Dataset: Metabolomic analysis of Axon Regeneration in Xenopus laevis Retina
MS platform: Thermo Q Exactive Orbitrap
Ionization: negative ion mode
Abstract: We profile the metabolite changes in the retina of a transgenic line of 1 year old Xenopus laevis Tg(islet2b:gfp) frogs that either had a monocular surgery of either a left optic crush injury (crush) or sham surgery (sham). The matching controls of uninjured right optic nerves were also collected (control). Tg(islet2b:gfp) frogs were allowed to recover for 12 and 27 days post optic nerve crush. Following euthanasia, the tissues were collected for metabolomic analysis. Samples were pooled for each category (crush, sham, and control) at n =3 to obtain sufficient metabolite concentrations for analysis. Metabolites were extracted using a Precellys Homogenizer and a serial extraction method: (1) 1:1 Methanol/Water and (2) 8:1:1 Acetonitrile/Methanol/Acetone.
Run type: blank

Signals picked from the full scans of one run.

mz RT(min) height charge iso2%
260.916 12.09 4.1e2 - -
225.795 12.11 3.1e3 - -
128.877 12.11 2.7e3 - -
87.695 12.11 8.4e2 - -
121.003 12.11 5.8e2 - -
469.712 12.14 8.6e2 - -
439.684 12.16 2.0e3 - -
248.802 12.16 8.1e2 - -
437.687 12.19 1.3e3 - -
146.907 12.19 1.3e3 - -
443.678 12.19 1.2e3 - -
383.157 12.19 7.4e2 - -
201.897 12.19 6.5e2 - -
993.348 12.19 5.8e2 - -
243.009 12.19 5.0e2 - -
105.018 12.21 3.2e4 - -
187.860 12.21 3.0e4 - -
80.974 12.21 2.9e4 - -
126.935 12.21 2.7e3 - -
139.896 12.21 1.5e3 - -
362.970 12.21 1.2e3 - -
181.860 12.21 6.9e2 - -
148.905 12.21 6.8e2 - -
87.694 12.21 6.6e2 - -
789.228 12.21 5.9e2 - -
312.973 12.24 1.5e3 - -
135.970 12.30 3.5e3 - -
380.885 12.30 1.1e3 - -
224.998 12.30 6.1e2 - -
160.953 12.35 4.3e3 - -
286.947 12.35 3.0e3 - -
128.877 12.35 2.8e3 - -
188.880 12.35 2.1e3 - -
232.975 12.35 1.8e3 - -
174.969 12.35 8.4e2 - -
378.906 12.35 6.9e2 - -
180.812 12.35 6.6e2 - -
234.976 12.35 6.4e2 - -
354.935 12.35 4.1e2 - -
187.860 12.37 4.4e4 1 65
